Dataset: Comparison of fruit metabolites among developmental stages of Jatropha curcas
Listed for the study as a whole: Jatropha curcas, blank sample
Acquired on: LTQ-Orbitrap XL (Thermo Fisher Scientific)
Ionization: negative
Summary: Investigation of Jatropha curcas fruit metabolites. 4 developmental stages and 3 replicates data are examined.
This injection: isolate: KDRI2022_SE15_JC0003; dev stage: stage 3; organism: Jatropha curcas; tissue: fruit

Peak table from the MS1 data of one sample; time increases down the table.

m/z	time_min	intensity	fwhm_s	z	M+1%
1066.075	21.53	5.9e5	14	2	96
981.083	21.53	4.7e5	16	1	53
1057.069	21.53	2.6e5	13	2	104
564.027	21.53	2.5e5	11	2	57
595.166	21.53	2.4e5	13	-	-
490.038	21.53	1.1e5	22	-	-
1048.066	21.53	1.0e5	11	2	146
539.248	21.53	9.8e4	9	-	-
219.014	21.53	9.5e4	45	-	-
1147.072	21.56	1.8e5	15	1	39
1129.058	21.56	1.5e5	18	1	76
225.056	21.56	1.0e5	25	-	-
1201.061	21.56	9.6e4	13	-	-
831.088	21.59	1.4e5	13	-	-
898.695	21.59	8.6e4	20	-	-
179.052	21.59	7.0e4	49	-	-
869.346	21.62	4.4e5	7	1	40
573.032	21.62	2.2e5	25	2	37
454.046	21.62	1.9e5	11	2	38
960.579	21.62	1.3e5	7	-	-
823.340	21.62	1.2e5	7	-	-
895.204	21.62	6.9e4	7	-	-
853.592	21.65	1.3e5	25	2	56
359.134	21.65	1.1e5	9	-	-
926.097	21.65	6.9e4	52	-	-
551.038	21.68	2.0e5	15	2	49
385.113	21.68	1.9e5	11	-	-
1028.569	21.68	1.3e5	15	-	-
923.077	21.68	8.7e4	9	-	-
221.045	21.68	7.0e4	16	-	-
793.329	21.71	2.1e5	7	1	60
627.544	21.71	1.0e5	19	-	-
1142.438	21.71	8.3e4	14	-	-
951.073	21.74	2.8e5	169	1	58
1035.074	21.74	2.0e5	20	2	85
510.154	21.74	1.0e5	25	-	-
438.930	21.77	3.1e5	23	1	20
266.964	21.77	2.7e5	19	-	-
442.925	21.77	2.3e5	23	-	-
1255.093	21.77	2.2e5	23	1	61
194.988	21.77	1.6e5	26	-	-
529.168	21.77	1.6e5	25	-	-
384.078	21.77	1.6e5	23	-	-
1051.283	21.77	1.5e5	19	-	-
217.029	21.77	1.1e5	12	-	-
623.160	21.77	8.7e4	9	-	-
1135.656	21.77	7.9e4	23	-	-
199.108	21.77	7.6e4	20	-	-
618.036	21.77	6.8e4	18	-	-
411.097	21.77	6.7e4	16	-	-
215.032	21.80	3.3e5	16	-	-
641.113	21.80	2.8e5	11	1	36
627.043	21.80	2.1e5	17	1	33
599.103	21.80	1.4e5	18	-	-
171.066	21.80	1.0e5	14	-	-
1019.061	21.80	7.4e4	23	-	-
242.051	21.80	7.0e4	25	-	-
544.048	21.83	1.2e5	14	2	84
1133.094	21.83	9.2e4	9	-	-
1026.572	21.83	8.9e4	12	-	-
416.089	21.83	6.6e4	20	-	-
519.113	21.86	7.4e5	8	1	24
857.324	21.86	2.9e5	7	-	-
942.258	21.86	2.9e5	7	1	39
813.119	21.86	1.7e5	7	-	-
629.126	21.86	1.6e5	7	-	-
571.071	21.86	1.5e5	26	-	-
962.497	21.86	1.4e5	26	-	-
936.248	21.89	3.4e5	8	1	47
623.116	21.89	2.6e5	7	1	28
565.118	21.89	2.4e5	10	1	23
130.992	21.89	1.0e5	157	-	-
870.311	21.89	8.9e4	7	-	-
868.221	21.89	8.6e4	7	-	-
257.175	21.89	7.2e4	26	-	-
467.074	21.91	2.2e5	8	-	-
1019.244	21.91	1.9e5	6	-	-
751.113	21.91	1.7e5	8	-	-
766.129	21.91	1.5e5	8	2	99
650.135	21.91	1.3e5	10	-	-
453.197	21.91	1.2e5	8	-	-
477.139	21.91	1.1e5	10	-	-
807.108	21.91	7.9e4	6	-	-
780.206	21.94	6.9e5	10	1	38
863.202	21.94	6.2e5	8	1	47
873.320	21.94	6.1e5	8	1	48
651.066	21.94	3.1e5	10	1	33
730.155	21.94	2.1e5	6	1	33
477.103	21.94	2.0e5	10	1	25
883.212	21.94	1.6e5	6	2	101
311.056	21.94	1.5e5	8	-	-
531.243	21.94	1.2e5	8	-	-
827.312	21.94	1.1e5	8	-	-
1155.161	21.96	5.6e5	6	2	129
579.035	21.96	4.2e5	11	2	46
884.215	21.96	3.0e5	6	2	60
901.155	21.96	2.6e5	8	2	86
1371.216	21.96	2.3e5	6	1	117
551.270	21.96	1.8e5	10	-	-
1019.393	21.96	1.3e5	10	2	120
